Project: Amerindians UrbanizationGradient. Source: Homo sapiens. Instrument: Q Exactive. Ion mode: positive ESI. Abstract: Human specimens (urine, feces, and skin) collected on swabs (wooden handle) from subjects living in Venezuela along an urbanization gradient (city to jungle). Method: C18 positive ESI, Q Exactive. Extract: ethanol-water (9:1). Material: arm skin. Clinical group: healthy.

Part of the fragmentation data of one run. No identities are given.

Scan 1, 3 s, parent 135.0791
135.079:67 107.086:5 94.053:81 93.045:100 84.032:11

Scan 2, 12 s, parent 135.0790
135.079:67 94.053:82 93.045:100 84.032:11

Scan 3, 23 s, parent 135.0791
135.079:63 94.053:90 93.045:100 84.032:10

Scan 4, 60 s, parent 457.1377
381.123:35 363.112:17 297.039:14 263.081:11 257.034:12 245.070:100 235.085:9 227.059:19 217.075:68 199.064:36 140.068:12 125.096:6

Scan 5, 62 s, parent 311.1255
234.065:19 216.055:100 198.044:15 188.060:9 114.092:5 84.960:15

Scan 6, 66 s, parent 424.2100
311.128:40 234.065:22 216.055:100 198.044:19 139.039:5 84.960:5

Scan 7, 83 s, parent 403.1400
403.137:100 383.982:5 372.131:5 369.707:7 241.075:8 205.084:12 202.107:24 140.068:11 90.932:5 53.994:4

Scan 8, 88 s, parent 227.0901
227.091:100 209.154:18 209.118:19 209.081:20 203.059:15 191.107:19 185.049:20 181.122:18 181.050:21 177.055:15 167.107:24 167.071:38 163.112:17 163.076:14 151.112:23 151.076:30 149.096:37 127.076:21 126.055:28 125.096:22 125.060:15 123.081:35 121.101:22 114.091:44 111.081:21 109.101:28 109.065:40 107.086:25 99.044:24 95.049:26 93.070:17 86.097:28 85.065:15 83.049:16 81.070:17 71.050:17

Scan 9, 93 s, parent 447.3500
412.132:7 411.134:52 285.022:36 261.066:41 247.095:13 243.055:100 225.044:6 217.076:7 199.064:10 181.051:7 156.012:12 86.096:8 83.079:5 54.981:4

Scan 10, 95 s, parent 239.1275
239.126:100 221.117:18 221.081:9 203.106:7 193.122:6 193.085:9 187.046:7 181.086:9 179.107:12 179.070:6 176.039:9 175.076:6 174.044:7 163.075:7 161.096:9 153.091:9 151.075:6 147.080:6 137.096:6 135.080:10 133.086:17 125.060:7 123.081:7 121.065:7 119.086:8 111.080:8 109.065:12 107.086:6 105.070:6 99.044:17 97.065:6 95.086:7 95.049:13 93.070:6 89.060:34 71.049:6

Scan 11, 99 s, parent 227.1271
227.126:100 209.154:22 209.117:11 209.081:16 191.143:10 191.107:12 181.122:13 181.087:10 178.063:13 177.055:10 167.107:16 167.070:55 163.112:12 151.112:26 151.076:10 149.133:12 149.096:19 133.101:11 127.112:31 127.076:12 125.096:23 125.060:26 123.081:40 121.101:20 121.065:12 111.081:10 109.101:91 109.065:18 107.086:17 99.044:20 95.086:12 95.049:11 93.070:16 85.065:11 81.070:11 71.050:20

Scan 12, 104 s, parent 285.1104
285.109:52 270.089:5 267.122:6 257.070:5 254.091:9 253.086:100 239.059:5 225.091:51 221.061:16 209.118:4 193.065:7 181.050:5 167.070:4 165.070:4 161.060:21 151.076:5 137.060:4 125.060:5 123.081:4 109.065:6 99.044:8 95.049:5

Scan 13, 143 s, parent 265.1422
265.141:100 247.133:10 229.123:4 219.138:3 207.102:5 205.123:10 201.128:3 191.070:2 189.091:5 187.112:6 183.102:5 181.086:4 165.091:5 161.096:4 159.117:4 149.096:4 147.081:4 145.101:4 137.096:4 135.081:4 131.086:3 123.080:7 121.101:9 121.065:3 119.086:5 109.065:6 107.086:3 105.070:3 101.060:4 99.044:18 95.086:3 95.049:3 93.070:12 85.065:12 81.070:4 71.050:4

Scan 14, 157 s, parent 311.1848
311.182:100 293.175:39 275.164:49 209.118:28 175.148:28 171.117:29 165.091:63 153.091:61 151.076:40 149.096:46 147.117:29 137.096:31 135.081:42 133.101:38 127.112:30 127.076:47 125.096:75 125.060:43 123.117:35 123.081:77 122.055:34 121.101:33 119.086:43 111.081:31 109.101:34 109.065:79 107.086:68 105.070:35 99.081:30 99.044:86 95.086:54 95.049:45 93.070:46 83.049:29 81.070:37 71.050:45

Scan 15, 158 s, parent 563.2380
563.237:7 319.106:47 302.099:4 301.095:100 263.080:21 245.070:39 227.059:11

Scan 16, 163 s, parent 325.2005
325.198:100 307.189:5 307.152:6 289.179:6 289.143:4 183.101:4 179.107:5 165.091:5 161.096:5 153.091:5 151.075:4 149.096:5 141.091:4 139.075:4 137.096:6 135.080:5 127.075:4 125.096:7 123.081:9 121.101:4 121.065:5 119.086:4 111.081:5 109.101:4 109.065:9 107.086:6 101.060:4 99.044:15 97.065:5 95.086:6 95.049:8 93.070:5 85.065:5 83.049:6 81.070:4 71.050:4

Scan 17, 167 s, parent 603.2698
416.168:6 415.164:97 263.080:53 245.070:100 227.059:17

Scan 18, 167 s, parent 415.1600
415.164:30 263.080:52 245.070:100 227.059:26

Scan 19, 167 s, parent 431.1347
431.132:11 413.125:12 279.053:4 262.045:5 261.042:100 243.031:7

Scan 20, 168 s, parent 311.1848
311.183:54 293.174:41 275.164:34 209.118:100 207.102:23 181.122:22 163.112:32 155.107:22 153.091:28 149.096:23 147.117:21 139.076:21 137.096:21 135.081:24 133.101:25 127.112:23 127.075:22 125.096:56 125.060:78 123.081:42 121.101:40 119.086:26 111.081:22 109.101:34 109.065:31 107.086:43 105.070:21 99.081:21 99.044:50 97.065:26 95.086:44 95.049:25 93.070:34 81.070:27 71.050:28 59.050:30

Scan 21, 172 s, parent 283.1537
283.153:100 265.180:25 265.143:27 247.169:27 247.133:20 191.107:26 181.123:27 179.107:22 167.107:22 163.112:33 161.096:21 155.107:20 149.096:21 137.096:23 135.117:19 133.101:22 127.112:23 127.075:19 125.096:21 123.081:27 121.101:22 119.086:26 111.081:37 111.044:27 109.101:23 109.065:24 107.086:31 99.044:57 97.065:24 95.086:33 95.049:56 93.070:29 83.049:19 81.070:27 71.050:33 70.066:23

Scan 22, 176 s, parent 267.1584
267.157:100 249.148:46 249.112:43 231.138:51 213.128:18 209.118:34 207.138:16 203.143:15 191.107:46 189.128:30 185.132:15 173.096:30 171.117:32 161.133:15 161.096:16 149.096:20 145.101:27 135.081:21 133.101:14 131.086:23 125.096:20 123.081:24 121.101:22 121.065:14 119.086:18 111.081:18 109.065:25 107.086:24 105.070:17 99.044:39 97.065:14 95.086:19 95.049:20 93.070:17 85.065:14 81.070:20

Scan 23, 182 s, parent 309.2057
309.204:65 291.195:50 291.159:28 273.185:34 205.122:22 169.086:24 163.112:40 153.091:22 151.112:23 149.096:31 145.101:35 137.096:24 135.080:53 133.101:27 127.112:28 127.075:100 125.096:45 123.080:48 121.101:49 121.065:21 119.086:30 111.080:22 109.101:31 109.065:49 107.086:54 105.070:23 99.081:29 99.044:92 97.065:23 95.086:33 95.049:32 93.070:40 85.065:45 83.049:27 81.070:34 71.049:34

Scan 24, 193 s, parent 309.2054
309.204:86 291.195:83 291.159:38 273.185:49 273.149:38 205.122:54 187.112:38 183.102:40 165.091:41 163.112:50 153.091:32 149.096:41 147.081:35 145.101:41 137.096:47 135.080:52 133.101:37 131.049:42 127.112:56 125.096:63 123.081:65 121.101:49 119.086:47 109.101:44 109.065:61 107.086:53 107.049:66 105.070:33 101.060:41 99.081:39 99.044:100 95.086:49 95.049:43 93.070:56 81.070:47 71.049:44

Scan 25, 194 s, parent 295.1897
295.188:54 277.180:52 259.169:28 209.117:73 195.102:84 191.107:29 167.107:85 155.107:29 153.091:48 151.112:48 149.133:28 149.096:58 145.101:34 139.112:29 139.075:30 135.080:35 133.101:45 127.112:48 127.075:30 125.096:100 125.060:42 123.081:37 121.101:43 119.086:34 111.080:44 109.101:31 109.065:36 107.086:53 105.070:27 99.044:54 95.086:47 95.049:30 93.070:49 81.070:36 71.049:35 69.034:40

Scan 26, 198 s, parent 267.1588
267.156:100 249.148:83 231.138:63 209.117:80 207.138:29 191.107:65 189.128:53 173.096:30 171.117:41 167.107:31 163.112:32 149.096:44 147.117:40 145.101:44 135.081:62 133.101:31 127.075:30 125.096:32 125.060:38 123.080:55 121.101:86 119.086:47 111.080:45 109.101:32 109.065:52 107.086:56 105.070:44 101.060:55 99.044:99 97.065:42 95.086:48 95.049:35 93.070:61 85.065:55 81.070:62 71.049:34

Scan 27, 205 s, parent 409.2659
391.207:30 373.191:31 227.128:39 183.102:37 165.091:50 163.112:41 155.107:39 153.091:47 151.076:30 149.096:58 145.101:32 137.096:36 135.080:55 133.101:38 127.075:46 125.096:100 125.060:32 123.081:72 123.044:50 121.101:49 119.086:38 111.081:37 109.101:41 109.065:63 107.086:82 105.070:32 99.044:97 97.065:43 95.086:61 95.049:59 93.070:52 85.065:55 83.049:46 81.070:49 71.049:37 59.050:49

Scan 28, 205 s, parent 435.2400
417.257:33 377.231:67 319.152:30 245.138:54 235.095:43 205.086:50 189.112:39 181.049:43 167.070:100 165.091:35 151.112:45 151.075:29 149.096:29 139.075:34 137.096:40 135.081:29 133.101:57 127.075:35 125.096:78 123.080:48 119.086:47 111.081:51 109.101:39 109.065:30 107.086:58 99.044:44 97.101:40 97.065:39 95.086:62 95.049:30 93.070:49 89.060:31 83.086:63 81.070:51 67.055:31 59.050:40

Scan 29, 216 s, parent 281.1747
281.173:91 263.164:100 245.154:59 195.102:46 165.091:46 159.117:49 153.091:41 151.112:43 149.097:51 147.117:46 145.101:40 137.096:95 135.117:48 135.081:92 133.101:55 127.112:60 125.096:71 123.080:88 121.101:52 119.086:53 111.080:63 109.101:52 109.065:67 107.086:76 105.070:45 99.081:43 99.044:88 97.065:44 95.086:92 95.049:60 93.070:83 91.058:66 85.065:40 81.070:80 71.049:63 69.070:43

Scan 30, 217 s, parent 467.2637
467.266:28 431.269:4 351.181:6 309.167:9 293.135:16 291.156:5 265.141:12 261.170:4 252.129:6 251.125:100 245.138:9 233.115:8 227.128:9 189.112:8 167.068:9 151.112:5 133.101:6 125.096:12 123.042:7 109.063:4 107.084:5 99.043:6 97.100:5 81.069:5

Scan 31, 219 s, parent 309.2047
309.204:56 291.195:67 273.185:26 223.133:68 205.123:100 193.122:24 187.112:16 175.112:12 165.091:16 163.112:24 155.107:15 153.091:16 151.112:13 149.096:13 147.117:14 145.101:14 137.096:18 135.081:15 133.101:14 127.112:38 125.096:21 123.080:25 121.101:16 119.086:14 109.101:15 109.065:33 107.086:21 105.070:12 99.081:16 99.044:100 95.086:18 93.070:17 85.065:12 83.049:23 81.070:14 71.049:29

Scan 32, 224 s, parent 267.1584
267.157:100 249.184:7 249.148:27 231.138:15 209.117:33 207.138:9 203.143:10 191.107:11 189.127:9 171.117:7 167.107:7 163.112:8 149.096:9 147.117:11 145.101:10 137.060:20 133.101:9 125.060:8 123.081:14 121.101:17 119.086:11 111.081:10 109.101:7 109.065:12 107.086:16 105.070:8 101.060:9 99.080:9 99.044:16 97.065:7 95.086:16 95.049:9 93.070:12 85.065:11 81.070:14 71.049:7

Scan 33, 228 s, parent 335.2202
335.220:100 317.211:8 317.174:6 277.177:6 259.169:6 173.133:6 167.107:9 161.096:5 159.117:5 157.101:5 151.112:6 149.096:6 147.117:7 147.081:5 145.101:15 135.080:7 133.101:9 125.096:10 123.081:8 121.101:6 119.086:10 111.080:6 109.101:7 109.065:8 107.086:11 105.070:8 101.060:5 99.044:11 95.086:13 95.049:7 93.070:11 85.065:7 83.049:6 81.070:10 67.055:5 55.055:5

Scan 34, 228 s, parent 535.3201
477.288:42 419.246:97 379.209:31 335.182:34 309.166:55 251.126:42 249.147:36 245.138:55 227.128:79 191.106:29 189.112:43 165.091:37 149.096:37 145.101:29 137.060:42 133.101:37 125.096:100 123.081:60 121.102:34 121.065:31 119.086:38 111.080:31 109.101:41 109.065:44 107.086:51 99.044:63 97.101:37 97.065:30 95.086:45 95.049:46 93.070:38 85.065:29 83.049:40 81.070:45 71.050:30 59.050:53

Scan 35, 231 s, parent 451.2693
451.271:100 433.259:10 351.215:6 309.168:10 249.147:7 235.094:9 209.118:6 193.121:12 191.106:7 183.102:9 167.107:5 165.091:10 155.107:5 153.091:7 149.096:8 137.096:6 135.080:7 133.101:5 127.075:6 125.096:15 125.060:5 123.081:11 123.042:6 121.101:6 119.086:6 109.101:8 109.065:9 107.086:8 99.044:17 95.086:11 95.049:5 93.070:8 85.065:5 83.049:8 81.070:8 71.050:6

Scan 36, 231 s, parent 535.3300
535.331:100 477.288:5 419.247:9 379.209:7 335.183:8 309.166:15 251.125:7 245.138:5 227.128:12 193.121:5 189.113:6 163.112:5 153.091:5 149.096:6 137.060:5 135.080:5 133.101:6 125.096:13 123.081:7 121.101:5 119.086:6 111.080:5 109.101:7 109.065:7 107.086:9 99.044:9 97.101:5 97.065:8 95.086:5 95.049:6 93.070:6 83.049:5 81.070:6 71.049:6 67.055:5 59.050:8

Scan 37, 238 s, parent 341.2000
341.198:36 323.186:62 307.191:36 305.175:65 287.164:48 277.180:36 221.118:69 217.143:82 167.107:33 163.112:36 161.096:36 155.107:33 153.128:54 153.091:72 135.117:100 135.081:43 133.101:40 125.096:58 125.060:91 123.081:56 121.101:44 119.086:35 111.081:41 109.101:52 109.065:41 107.086:78 99.081:37 99.044:55 97.065:97 95.086:74 95.049:47 93.070:59 81.070:71 79.055:38 71.050:38 69.070:44

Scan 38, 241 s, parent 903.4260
472.194:8 471.191:100 319.106:4 301.095:26 283.085:9 263.080:16 245.070:29 227.059:6

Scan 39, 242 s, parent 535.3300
535.332:100 419.251:6 401.219:6 393.230:8 379.209:11 335.184:10 333.203:8 309.168:6 251.125:6 245.139:6 227.128:13 213.111:7 193.121:6 191.106:7 189.112:8 165.090:6 153.091:6 135.080:6 125.096:15 123.081:7 119.086:8 111.081:7 109.102:7 109.065:8 107.086:10 99.044:8 97.101:8 95.086:8 95.050:7 93.070:7 83.086:7 83.049:6 81.070:7 71.050:5 69.034:6 59.050:7

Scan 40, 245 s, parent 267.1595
267.157:99 249.185:65 249.149:100 231.139:71 209.118:72 191.107:37 189.128:38 181.122:65 167.107:38 151.112:40 149.133:36 149.096:47 147.117:38 145.101:35 135.117:42 135.081:46 133.101:51 123.081:64 121.101:64 119.086:40 111.081:35 109.101:51 109.065:52 107.086:77 105.070:35 99.081:95 99.044:86 97.065:43 95.086:72 95.049:41 93.070:69 85.065:52 81.070:67 71.086:84 71.050:40 69.070:35
